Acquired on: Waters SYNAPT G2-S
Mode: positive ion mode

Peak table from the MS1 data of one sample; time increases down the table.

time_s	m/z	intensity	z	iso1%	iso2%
774	427.730	4.0e3	2	50	-
774	830.436	3.7e3	-	-	-
774	829.053	1.7e3	-	-	-
778	827.917	3.2e3	2	51	-
778	761.405	2.2e3	-	-	-
778	826.758	1.8e3	-	-	-
778	844.392	1.6e3	-	-	-
778	818.138	1.6e3	-	-	-
778	809.672	1.4e3	-	-	-
778	824.389	1.4e3	-	-	-
783	793.675	1.7e3	-	-	-
786	184.073	6.5e4	-	-	-
786	222.029	5.1e3	-	-	-
786	125.000	4.1e3	-	-	-
786	793.390	4.1e3	-	-	-
786	793.204	3.1e3	-	-	-
786	561.281	3.0e3	-	-	-
786	793.800	2.2e3	-	-	-
786	793.004	1.8e3	-	-	-
786	793.604	1.6e3	-	-	-
790	832.411	2.9e3	-	-	-
790	828.740	2.3e3	-	-	-
790	814.329	1.8e3	-	-	-
790	834.437	1.4e3	-	-	-
795	480.775	1.4e4	2	51	-
795	762.215	2.3e3	-	-	-
795	400.264	1.7e3	-	-	-
799	746.377	2.5e3	-	-	-
799	763.386	2.2e3	-	-	-
804	805.910	2.4e3	-	-	-
804	795.419	2.2e3	-	-	-
804	412.246	1.6e3	-	-	-
807	328.694	2.0e4	2	35	-
807	656.381	6.1e3	-	-	-
807	793.591	3.5e3	-	-	-
807	786.393	1.9e3	-	-	-
807	832.049	1.9e3	-	-	-
812	794.920	5.1e3	-	-	-
812	832.373	3.1e3	-	-	-
812	835.220	2.6e3	-	-	-
812	814.396	2.6e3	-	-	-
812	476.274	2.2e3	-	-	-
816	763.213	3.0e3	-	-	-
816	814.047	2.8e3	-	-	-
816	530.280	2.7e3	-	-	-
820	821.105	3.5e3	-	-	-
820	763.810	3.0e3	-	-	-
820	836.232	2.9e3	-	-	-
820	844.133	2.4e3	-	-	-
825	704.197	1.3e4	-	-	-
825	580.315	5.3e3	2	71	-
825	832.426	2.7e3	-	-	-
828	705.182	1.2e5	1	26	13
828	689.207	3.4e4	-	-	-
828	298.186	2.5e4	-	-	-
828	239.113	2.3e4	-	-	-
828	791.904	8.9e3	2	79	-
828	679.205	8.3e3	-	-	-
828	678.918	6.8e3	-	-	-
828	589.783	4.9e3	-	-	-
828	847.703	3.7e3	-	-	-
828	832.402	3.5e3	-	-	-
828	808.190	2.6e3	-	-	-
828	847.411	2.6e3	-	-	-
833	763.184	2.0e4	-	-	-
833	763.365	1.7e4	-	-	-
833	799.432	1.4e4	-	-	-
833	839.352	1.4e4	-	-	-
833	763.134	1.3e4	-	-	-
833	839.507	1.1e4	1	35	-
833	763.273	1.1e4	-	-	-
833	799.667	9.2e3	-	-	-
833	839.603	9.1e3	-	-	-
833	841.450	8.7e3	-	-	-
833	799.384	8.6e3	3	80	-
833	679.062	7.4e3	-	-	-
833	799.622	5.9e3	-	-	-
833	679.348	4.9e3	-	-	-
833	843.753	4.7e3	-	-	-
833	841.400	4.1e3	1	75	59
833	832.643	4.0e3	-	-	-
833	839.145	3.7e3	2	112	-
833	842.880	3.6e3	-	-	-
833	827.938	3.6e3	-	-	-
833	834.923	3.2e3	-	-	-
833	807.240	3.2e3	-	-	-
833	730.693	3.1e3	-	-	-
833	836.091	2.8e3	-	-	-
833	841.852	2.8e3	-	-	-
833	846.795	2.7e3	-	-	-
833	841.211	2.6e3	2	106	-
837	835.409	1.3e4	-	-	-
837	808.842	1.0e4	-	-	-
837	808.949	8.8e3	1	39	-
837	770.324	4.9e3	-	-	-
837	809.049	4.8e3	-	-	-
837	756.127	4.7e3	-	-	-
837	840.309	4.5e3	-	-	-
837	808.598	4.2e3	-	-	-
837	756.380	4.2e3	-	-	-
837	810.047	4.2e3	-	-	-
837	828.402	3.3e3	-	-	-
837	843.100	3.2e3	2	128	-
837	843.997	2.9e3	-	-	-
842	835.253	3.1e4	-	-	-
842	835.201	2.3e4	-	-	-
842	835.147	1.9e4	1	28	-
842	835.357	1.8e4	-	-	-
842	793.589	1.5e4	-	-	-
842	793.388	1.2e4	1	37	-
842	837.254	8.8e3	-	-	-
842	792.239	7.9e3	-	-	-
842	794.640	7.6e3	-	-	-
842	837.360	7.6e3	-	-	-
842	808.644	7.6e3	-	-	-
842	837.514	6.8e3	-	-	-
842	834.995	6.6e3	-	-	-
842	837.197	5.9e3	-	-	-
842	791.736	5.2e3	3	195	-
842	794.791	5.1e3	-	-	-
842	808.704	4.9e3	-	-	-
842	834.947	4.9e3	-	-	-
842	836.299	4.8e3	-	-	-
842	837.092	4.8e3	-	-	-
842	835.629	4.5e3	-	-	-
842	837.219	3.7e3	2	98	-
846	548.800	5.8e3	-	-	-
846	793.354	3.8e3	-	-	-
846	801.386	3.7e3	-	-	-
846	807.394	2.7e3	-	-	-
849	836.242	4.7e3	3	200	-
849	841.243	3.8e3	-	-	-
849	839.313	3.3e3	-	-	-
849	809.389	2.8e3	-	-	-
854	803.600	4.9e3	-	-	-
854	803.800	4.5e3	-	-	-
854	803.701	4.2e3	-	-	-
854	793.771	3.8e3	-	-	-
854	763.628	3.6e3	-	-	-
854	842.985	2.6e3	-	-	-
858	763.501	4.8e3	-	-	-
858	836.876	3.1e3	-	-	-
858	746.464	3.1e3	-	-	-
863	770.394	5.7e3	-	-	-
863	821.189	5.4e3	-	-	-
863	763.320	4.8e3	-	-	-
863	841.267	3.6e3	-	-	-
863	840.430	3.3e3	-	-	-
863	846.977	2.9e3	-	-	-
867	363.114	1.4e4	-	-	-
867	770.728	1.3e4	3	73	-
867	660.768	1.1e4	-	-	-
867	770.558	1.1e4	3	137	-
867	660.912	1.0e4	-	-	-
867	660.625	1.0e4	-	-	-
867	820.995	9.5e3	-	-	-
867	661.054	8.3e3	-	-	-
867	820.794	7.0e3	-	-	-
867	325.159	5.5e3	-	-	-
867	770.381	4.7e3	-	-	-
867	820.594	4.6e3	3	102	-
867	660.481	4.5e3	-	-	-
867	821.397	4.3e3	-	-	-
867	840.457	3.6e3	-	-	-
867	812.873	3.0e3	3	91	-
867	821.079	3.0e3	-	-	-
867	842.211	2.5e3	-	-	-
867	478.783	2.5e3	-	-	-
872	841.415	3.8e3	-	-	-
872	845.419	3.4e3	-	-	-
872	808.997	3.2e3	-	-	-
872	763.170	2.7e3	-	-	-
872	849.691	2.6e3	-	-	-
872	820.110	2.5e3	-	-	-
872	802.423	2.3e3	-	-	-
872	838.262	2.2e3	-	-	-
875	814.288	4.5e3	-	-	-
875	763.534	3.5e3	-	-	-
875	793.803	3.3e3	-	-	-
875	763.693	3.1e3	-	-	-
875	842.524	3.0e3	-	-	-
875	830.344	2.9e3	-	-	-
879	835.299	3.3e3	-	-	-
879	773.386	3.1e3	-	-	-
879	824.050	2.8e3	-	-	-
879	813.066	2.8e3	-	-	-
879	821.662	2.6e3	-	-	-
884	615.345	1.8e4	2	64	-
884	798.151	4.4e3	-	-	-
884	821.007	3.7e3	-	-	-
884	819.140	3.6e3	-	-	-
884	839.398	3.3e3	-	-	-
884	808.395	3.0e3	-	-	-
884	763.153	2.8e3	-	-	-
884	818.920	2.0e3	-	-	-
888	688.963	8.2e3	-	-	-
888	613.156	5.8e3	-	-	-
888	689.352	5.2e3	-	-	-
888	746.706	5.2e3	-	-	-
888	798.406	5.1e3	-	-	-
888	484.751	4.9e3	-	-	-
888	819.416	4.5e3	-	-	-
888	814.599	4.3e3	-	-	-
888	781.403	4.2e3	-	-	-
888	819.235	3.8e3	-	-	-
888	814.545	3.8e3	-	-	-
888	651.112	3.8e3	-	-	-
888	763.044	3.6e3	-	-	-
888	821.414	3.5e3	-	-	-
888	754.311	3.0e3	-	-	-
888	818.218	2.9e3	-	-	-
888	638.925	2.7e3	-	-	-
888	843.709	2.6e3	-	-	-
888	812.787	2.4e3	-	-	-
893	814.142	2.8e4	-	-	-
893	814.232	2.7e4	-	-	-
893	746.381	2.5e4	-	-	-
893	814.050	2.5e4	-	-	-
893	746.464	2.4e4	-	-	-
893	814.329	1.9e4	-	-	-
893	746.213	1.7e4	3	113	-
893	759.801	1.7e4	-	-	-
893	814.413	1.7e4	-	-	-
893	829.057	1.5e4	-	-	-
893	813.961	1.5e4	-	-	-
893	689.119	1.5e4	-	-	-
893	828.963	1.5e4	-	-	-
893	828.783	1.4e4	-	-	-
893	759.882	1.4e4	-	-	-
893	828.693	1.3e4	-	-	-
893	688.889	1.3e4	-	-	-
893	814.510	1.2e4	-	-	-
893	828.870	1.2e4	-	-	-
893	701.434	1.1e4	-	-	-
893	701.509	9.0e3	-	-	-
893	829.150	8.9e3	-	-	-
893	759.717	8.5e3	3	144	-
893	760.134	8.5e3	-	-	-
893	829.239	7.4e3	1	34	-
893	759.637	7.3e3	3	166	-
893	829.328	6.9e3	-	-	-
893	689.272	6.2e3	-	-	-
893	814.608	6.1e3	-	-	-
893	688.811	6.1e3	-	-	-
893	749.711	5.3e3	-	-	-
893	746.797	5.1e3	-	-	-
893	834.227	4.9e3	-	-	-
893	828.605	4.8e3	-	-	-
893	815.874	4.6e3	-	-	-
893	829.417	4.6e3	-	-	-
893	515.764	4.5e3	-	-	-
893	759.554	4.2e3	-	-	-
893	816.229	4.1e3	-	-	-
893	749.546	4.0e3	-	-	-
893	817.597	3.8e3	-	-	-
893	817.669	3.7e3	-	-	-
893	818.408	3.6e3	-	-	-
893	764.938	3.5e3	-	-	-
893	821.240	3.4e3	-	-	-
893	818.942	2.8e3	-	-	-
893	849.748	2.7e3	-	-	-
893	794.406	2.6e3	-	-	-
893	843.413	2.5e3	-	-	-
896	746.297	2.2e4	3	69	-
896	814.324	1.9e4	-	-	-
896	689.045	1.4e4	-	-	-
896	689.198	1.1e4	-	-	-
896	813.865	1.0e4	-	-	-
896	701.588	7.5e3	-	-	-
896	701.663	7.3e3	-	-	-
896	816.141	6.1e3	-	-	-
896	828.590	5.7e3	-	-	-
896	817.776	4.6e3	-	-	-
896	749.799	4.6e3	-	-	-
896	827.321	3.4e3	-	-	-
896	816.417	3.4e3	-	-	-
896	761.730	3.1e3	-	-	-
896	813.878	3.0e3	-	-	-
896	764.654	2.8e3	-	-	-
896	745.377	2.8e3	-	-	-
896	794.392	2.7e3	-	-	-
896	744.670	2.4e3	-	-	-
901	814.396	4.2e3	-	-	-
901	793.732	3.6e3	-	-	-
901	761.904	3.4e3	3	147	-
905	508.756	7.2e3	2	60	-
905	830.452	3.7e3	-	-	-
905	835.416	3.0e3	-	-	-
905	527.733	2.3e3	-	-	-
909	317.217	8.1e3	-	-	-
914	827.921	4.5e3	3	91	-
914	300.190	1.8e3	-	-	-
914	543.128	1.8e3	-	-	-
917	118.086	3.5e3	-	-	-
917	297.143	2.1e3	-	-	-
917	251.113	1.9e3	-	-	-
917	193.131	1.7e3	-	-	-
922	832.237	8.2e4	1	77	67
922	241.235	1.5e3	-	-	-
922	166.107	1.5e3	-	-	-
931	246.181	2.2e4	1	15	-
931	381.250	1.9e3	-	-	-
931	150.112	1.7e3	-	-	-
934	773.599	1.6e3	1	62	-
934	324.984	1.5e3	-	-	-
938	827.645	4.6e3	1	59	-
938	813.634	4.6e3	1	53	-
938	787.616	3.9e3	1	57	-
938	775.616	3.1e3	1	49	-
938	761.600	2.4e3	-	-	-
938	209.011	1.7e3	-	-	-
943	281.050	2.2e4	1	27	16
943	415.035	8.7e3	1	42	29
943	801.632	5.4e3	1	38	-
943	503.105	5.0e3	1	53	34
943	326.965	4.0e3	1	32	-
943	839.646	2.7e3	1	75	-
943	268.978	2.7e3	-	-	-
943	489.053	2.6e3	1	45	29
943	806.714	2.1e3	1	51	-
943	324.986	1.7e3	-	-	-
943	780.701	1.6e3	1	67	-
943	813.618	1.5e3	-	-	-
943	237.079	1.4e3	-	-	-
946	355.069	3.2e4	1	32	21
946	341.017	1.6e4	1	31	24
946	429.087	1.3e4	1	34	26
946	829.663	1.1e4	1	51	-
946	841.664	1.1e4	1	50	-
946	815.648	1.0e4	1	59	-
946	803.649	8.9e3	1	49	17
946	207.032	6.7e3	-	-	-
946	789.632	5.4e3	1	56	-
946	266.998	5.1e3	-	-	-
946	827.651	4.8e3	1	56	-
946	820.734	4.3e3	1	55	-
946	221.084	4.0e3	1	25	-
946	794.718	3.7e3	1	60	-
946	768.703	2.6e3	1	64	-
946	223.063	2.6e3	-	-	-
946	371.063	2.0e3	-	-	-
946	509.453	1.7e3	-	-	-
946	788.612	1.6e3	-	-	-
946	297.045	1.6e3	-	-	-
946	825.693	1.5e3	-	-	-
951	808.733	5.3e3	1	46	-
951	846.751	2.6e3	1	43	-
951	400.983	2.1e3	-	-	-
951	801.690	1.7e3	-	-	-
955	843.678	1.4e4	1	56	-
955	817.662	1.3e4	1	50	19
955	796.735	7.7e3	1	56	14
955	822.749	7.7e3	1	58	-
955	782.718	4.0e3	1	59	-
955	523.469	3.9e3	1	38	-
955	537.485	3.9e3	1	38	-
955	834.750	3.7e3	1	59	-
955	549.484	3.3e3	1	29	-
955	575.501	2.5e3	1	39	-
955	827.703	1.8e3	1	38	-
955	847.750	1.4e3	-	-	-
959	831.679	1.3e4	1	58	20
959	810.749	8.1e3	1	51	12
959	848.766	6.8e3	1	58	-
959	551.500	5.9e3	1	42	-
959	836.765	5.5e3	1	60	-
959	603.531	2.5e3	1	44	-
959	565.516	2.2e3	-	-	-
959	808.723	1.7e3	-	-	-
959	563.501	1.5e3	-	-	-
959	839.775	1.5e3	-	-	-
959	267.999	1.4e3	-	-	-
959	208.032	1.4e3	-	-	-
963	845.693	1.4e4	1	55	24
963	824.764	8.4e3	1	61	16
963	838.781	4.5e3	1	45	-
963	577.515	4.2e3	1	38	-
963	668.609	1.8e3	1	52	-
967	371.100	1.6e3	-	-	-
971	579.531	1.9e3	1	50	-
975	843.686	1.9e3	-	-	-
992	551.629	4.5e3	-	-	-
992	522.595	2.1e3	-	-	-
1017	689.196	2.0e3	-	-	-
1024	761.216	1.8e4	-	-	-
1024	125.071	1.7e3	-	-	-
1029	538.161	2.5e3	-	-	-
1037	762.215	8.3e3	1	42	-
1046	758.218	6.8e4	1	68	59
1046	684.199	5.7e4	1	63	50
1046	614.177	2.4e3	-	-	-
1046	124.087	1.4e3	-	-	-
1049	308.185	4.2e3	-	-	-
1049	327.200	2.2e3	-	-	-
1053	537.163	3.4e3	-	-	-
1061	268.263	3.4e3	-	-	-
1066	237.196	1.8e3	-	-	-
1070	343.295	1.5e3	-	-	-
1075	613.179	4.3e3	-	-	-
1075	369.382	1.5e3	-	-	-
